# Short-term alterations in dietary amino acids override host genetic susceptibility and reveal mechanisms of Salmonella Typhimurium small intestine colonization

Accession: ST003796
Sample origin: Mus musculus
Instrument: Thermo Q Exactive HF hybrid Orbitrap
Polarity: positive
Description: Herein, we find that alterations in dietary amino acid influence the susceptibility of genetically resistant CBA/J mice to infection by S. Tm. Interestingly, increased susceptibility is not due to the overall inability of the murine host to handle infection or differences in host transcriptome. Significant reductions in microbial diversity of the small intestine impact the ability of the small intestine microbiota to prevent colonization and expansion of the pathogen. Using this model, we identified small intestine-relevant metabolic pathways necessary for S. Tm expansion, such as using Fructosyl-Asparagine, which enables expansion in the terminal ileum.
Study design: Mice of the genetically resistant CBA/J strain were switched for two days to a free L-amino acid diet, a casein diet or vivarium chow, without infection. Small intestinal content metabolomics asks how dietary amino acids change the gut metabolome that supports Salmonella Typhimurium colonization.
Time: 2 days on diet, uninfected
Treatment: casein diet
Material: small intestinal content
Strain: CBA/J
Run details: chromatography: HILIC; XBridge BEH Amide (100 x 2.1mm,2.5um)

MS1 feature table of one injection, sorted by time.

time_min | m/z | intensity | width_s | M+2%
10.83 | 85.0288 | 8.7e5 | 3 | -
10.83 | 162.0761 | 6.2e5 | 51 | -
10.83 | 145.0495 | 3.6e5 | 4 | -
10.83 | 434.2244 | 3.5e5 | 14 | -
10.84 | 325.1127 | 1.4e6 | 9 | 2
10.84 | 97.0286 | 7.8e5 | 5 | -
10.84 | 156.0768 | 6.0e5 | 12 | -
10.84 | 116.0705 | 4.7e5 | 33 | -
10.84 | 175.1190 | 4.6e5 | 16 | -
10.84 | 400.2665 | 3.2e5 | 7 | -
10.85 | 686.3082 | 8.2e5 | 6 | 8
10.85 | 669.2341 | 6.6e5 | 10 | -
10.85 | 436.2406 | 3.3e5 | 4 | -
10.86 | 74.0964 | 3.5e6 | 4 | -
10.87 | 479.2716 | 4.2e5 | 5 | -
10.88 | 125.9862 | 5.4e5 | 13 | -
10.89 | 146.1652 | 9.9e5 | 2 | -
10.89 | 366.1869 | 7.7e5 | 17 | -
10.89 | 74.0964 | 3.5e6 | 2 | -
10.89 | 689.2106 | 2.0e6 | 14 | -
10.89 | 752.3666 | 4.6e5 | 8 | -
10.89 | 403.0837 | 3.6e5 | 15 | 13
10.90 | 789.8111 | 3.7e5 | 5 | -
10.91 | 146.1652 | 1.0e6 | 1 | -
10.91 | 826.8533 | 5.5e5 | 5 | -
10.91 | 598.2828 | 3.7e5 | 13 | -
10.92 | 125.9862 | 5.5e5 | 3 | -
10.92 | 690.2140 | 4.8e5 | 14 | -
10.93 | 118.0861 | 9.8e5 | 2 | -
10.93 | 827.3549 | 4.1e5 | 5 | -
10.93 | 370.0735 | 4.5e5 | 6 | -
10.93 | 567.2506 | 3.9e5 | 9 | -
10.94 | 125.9862 | 6.2e5 | 1 | -
10.94 | 74.0964 | 3.3e6 | 9 | -
10.95 | 424.1924 | 4.1e5 | 10 | -
10.95 | 116.0705 | 4.0e5 | 61 | -
10.95 | 776.8216 | 3.4e6 | 5 | -
10.96 | 146.1652 | 8.3e5 | 2 | -
10.97 | 125.9862 | 6.6e5 | 3 | -
10.99 | 156.0768 | 3.4e5 | 2 | -
11.00 | 880.3899 | 6.7e5 | 6 | -
11.00 | 460.1899 | 4.0e5 | 8 | -
11.01 | 146.1652 | 7.8e5 | 2 | -
11.01 | 691.7689 | 6.5e5 | 5 | -
11.04 | 146.1652 | 7.6e5 | 13 | -
11.04 | 167.0128 | 3.5e5 | 4 | -
11.05 | 396.1975 | 5.0e5 | 14 | -
11.09 | 385.2192 | 4.4e5 | 6 | -
11.12 | 569.2746 | 4.8e5 | 7 | -
11.13 | 524.2562 | 3.0e6 | 15 | 4
11.13 | 125.9862 | 9.7e5 | 7 | -
11.14 | 452.2237 | 4.9e5 | 9 | 4
11.14 | 738.2785 | 3.3e5 | 6 | -
11.14 | 568.2712 | 1.9e6 | 8 | -
11.14 | 727.2877 | 3.2e6 | 6 | -
11.14 | 134.0811 | 3.7e5 | 126 | -
11.18 | 275.2077 | 7.6e5 | 6 | -
11.18 | 125.9862 | 1.4e6 | 3 | -
11.19 | 413.2131 | 1.8e6 | 17 | 2
11.21 | 125.9862 | 2.5e6 | 1 | -
11.21 | 84.9601 | 1.5e6 | 2 | -
11.21 | 102.1278 | 3.2e5 | 5 | -
11.22 | 143.9969 | 6.2e5 | 2 | -
11.22 | 628.2670 | 2.1e6 | 7 | 5
11.23 | 84.9601 | 2.3e6 | 1 | -
11.23 | 596.1706 | 4.2e5 | 5 | -
11.24 | 84.9601 | 3.1e6 | 1 | -
11.26 | 143.9969 | 1.3e6 | 2 | -
11.27 | 827.3454 | 1.8e6 | 6 | -
11.27 | 214.9175 | 8.3e5 | 3 | -
11.28 | 129.9812 | 3.9e5 | 10 | -
11.28 | 143.9968 | 1.4e6 | 4 | -
11.28 | 255.9440 | 8.6e5 | 7 | -
11.28 | 185.0234 | 4.7e5 | 6 | -
11.29 | 243.6553 | 1.1e6 | 7 | -
11.32 | 486.3032 | 7.1e5 | 9 | -
11.33 | 84.9601 | 3.2e6 | 2 | -
11.34 | 777.3189 | 5.6e5 | 6 | 5
11.35 | 118.0861 | 9.3e5 | 14 | -
11.35 | 102.1278 | 3.4e5 | 5 | -
11.36 | 509.1652 | 1.3e6 | 9 | -
11.36 | 74.0963 | 3.3e6 | 6 | -
11.37 | 255.0862 | 4.5e5 | 9 | -
11.38 | 143.9968 | 6.9e5 | 5 | -
11.38 | 102.1278 | 3.5e5 | 8 | -
11.39 | 509.1744 | 3.8e5 | 5 | 23
11.39 | 143.9968 | 6.9e5 | 1 | -
11.39 | 669.2229 | 3.3e5 | 6 | -
11.40 | 162.0760 | 5.9e5 | 5 | -
11.40 | 829.2812 | 1.1e6 | 8 | 11
11.40 | 117.8024 | 3.2e5 | 7 | -
11.42 | 167.0128 | 1.9e6 | 1 | -
11.42 | 74.0963 | 3.3e6 | 1 | -
11.43 | 118.0861 | 9.8e5 | 14 | -
11.43 | 777.8108 | 1.9e6 | 5 | -
11.43 | 167.0128 | 1.7e6 | 2 | -
11.44 | 74.0963 | 3.2e6 | 2 | -
11.45 | 840.3348 | 8.9e5 | 6 | -
11.46 | 74.0964 | 3.0e6 | 1 | -
11.46 | 167.0128 | 1.4e6 | 3 | -
11.46 | 841.3377 | 3.5e5 | 7 | -
11.47 | 913.2336 | 4.0e5 | 9 | -
11.48 | 851.2631 | 8.9e5 | 11 | 10
11.48 | 162.0760 | 5.7e5 | 3 | -
11.49 | 74.0964 | 3.0e6 | 2 | -
11.52 | 125.9862 | 2.2e6 | 2 | -
11.53 | 74.0964 | 2.8e6 | 1 | -
11.54 | 125.9863 | 1.9e6 | 2 | -
11.56 | 309.1654 | 1.1e6 | 22 | -
11.56 | 956.3934 | 3.2e5 | 6 | -
11.56 | 74.0964 | 2.9e6 | 5 | -
11.56 | 741.8009 | 2.2e6 | 6 | -
11.57 | 947.8803 | 1.5e6 | 6 | -
11.58 | 162.0761 | 6.0e5 | 9 | -
11.60 | 600.2610 | 1.2e6 | 7 | 5
11.61 | 912.3618 | 1.1e6 | 6 | -
11.62 | 913.3646 | 5.2e5 | 6 | -
11.63 | 585.2613 | 8.7e5 | 9 | 6
11.63 | 74.0964 | 2.7e6 | 1 | -
11.64 | 74.0964 | 2.9e6 | 2 | -
11.65 | 74.0964 | 2.7e6 | 2 | -
11.66 | 162.0761 | 5.8e5 | 4 | -
11.67 | 74.0964 | 3.0e6 | 3 | -
11.68 | 686.3087 | 5.6e5 | 11 | -
11.68 | 666.2449 | 1.7e6 | 5 | 7
11.70 | 74.0964 | 2.9e6 | 2 | -
11.70 | 118.0862 | 8.7e5 | 1 | -
11.70 | 688.2268 | 7.2e5 | 5 | 7
11.73 | 125.9862 | 1.2e6 | 4 | -
11.74 | 74.0964 | 2.8e6 | 3 | -
11.74 | 162.0761 | 5.6e5 | 6 | -
11.75 | 74.0964 | 2.6e6 | 1 | -
11.75 | 446.2244 | 1.9e6 | 9 | 3
11.77 | 947.8803 | 3.9e5 | 5 | 7
11.78 | 948.3818 | 3.3e5 | 5 | 3
11.79 | 74.0964 | 2.7e6 | 1 | -
11.80 | 74.0964 | 2.6e6 | 1 | -
11.80 | 118.0861 | 8.5e5 | 1 | -
11.81 | 74.0964 | 2.7e6 | 2 | -
11.83 | 118.0861 | 8.4e5 | 2 | -
11.83 | 162.0761 | 5.5e5 | 2 | -
11.85 | 74.0964 | 2.7e6 | 1 | -
11.86 | 74.0964 | 2.7e6 | 2 | -
11.86 | 162.0761 | 5.4e5 | 1 | -
11.87 | 74.0964 | 2.5e6 | 1 | -
11.88 | 74.0964 | 2.9e6 | 2 | -
11.88 | 162.0761 | 5.6e5 | 2 | -
11.88 | 758.2231 | 3.8e5 | 5 | -
11.89 | 118.0861 | 9.1e5 | 3 | -
11.90 | 74.0964 | 2.8e6 | 2 | -
11.90 | 118.0862 | 8.8e5 | 1 | -
11.91 | 125.9863 | 8.0e5 | 1 | -
11.92 | 118.0861 | 8.9e5 | 2 | -
11.93 | 74.0964 | 2.7e6 | 2 | -
11.94 | 118.0861 | 9.2e5 | 1 | -
11.94 | 125.9862 | 8.0e5 | 1 | -
11.95 | 74.0964 | 2.8e6 | 1 | -
11.95 | 162.0761 | 5.7e5 | 2 | -
11.96 | 74.0964 | 2.9e6 | 1 | -
11.96 | 118.0861 | 9.5e5 | 3 | -
11.97 | 125.9862 | 7.5e5 | 2 | -
11.99 | 74.0964 | 2.8e6 | 1 | -
11.99 | 633.2710 | 1.4e6 | 19 | -
11.99 | 1008.3608 | 1.9e6 | 7 | 14
11.99 | 991.3340 | 6.2e5 | 8 | 14
11.99 | 1013.3160 | 4.8e5 | 9 | 15
11.99 | 74.0964 | 2.9e6 | 3 | -
11.99 | 741.2905 | 9.6e5 | 5 | -
12.00 | 125.9862 | 7.7e5 | 3 | -
12.00 | 134.0811 | 3.6e5 | 9 | -
12.01 | 74.0964 | 2.9e6 | 1 | -
12.01 | 118.0861 | 9.6e5 | 2 | -
12.01 | 162.0761 | 5.7e5 | 3 | -
12.02 | 634.2744 | 3.6e5 | 19 | 5
12.03 | 74.0964 | 2.7e6 | 1 | -
12.04 | 74.0964 | 2.8e6 | 3 | -
12.04 | 125.9862 | 7.2e5 | 3 | -
12.09 | 118.0860 | 8.8e5 | 2 | -
12.09 | 74.0964 | 2.7e6 | 2 | -
12.12 | 162.0761 | 5.5e5 | 1 | -
12.13 | 74.0964 | 2.7e6 | 3 | -
12.14 | 134.0811 | 3.5e5 | 3 | -
12.15 | 162.0761 | 5.5e5 | 1 | -
12.15 | 116.0705 | 3.4e5 | 14 | -
12.16 | 74.0964 | 2.7e6 | 4 | -
12.16 | 839.2494 | 3.4e5 | 6 | -
12.17 | 125.9862 | 6.1e5 | 1 | -
12.19 | 118.0861 | 9.1e5 | 3 | -
12.22 | 118.0861 | 9.3e5 | 2 | -
12.22 | 74.0964 | 2.7e6 | 1 | -
12.23 | 74.0964 | 2.5e6 | 1 | -
12.24 | 118.0861 | 8.5e5 | 2 | -
12.25 | 74.0964 | 2.5e6 | 2 | -
12.26 | 134.0812 | 3.2e5 | 1 | -
12.26 | 162.0761 | 5.4e5 | 2 | -
12.27 | 74.0964 | 2.5e6 | 1 | -
12.27 | 74.0964 | 2.5e6 | 2 | -
12.28 | 162.0761 | 5.5e5 | 4 | -
12.30 | 74.0964 | 2.6e6 | 4 | -
12.32 | 125.9862 | 5.5e5 | 2 | -
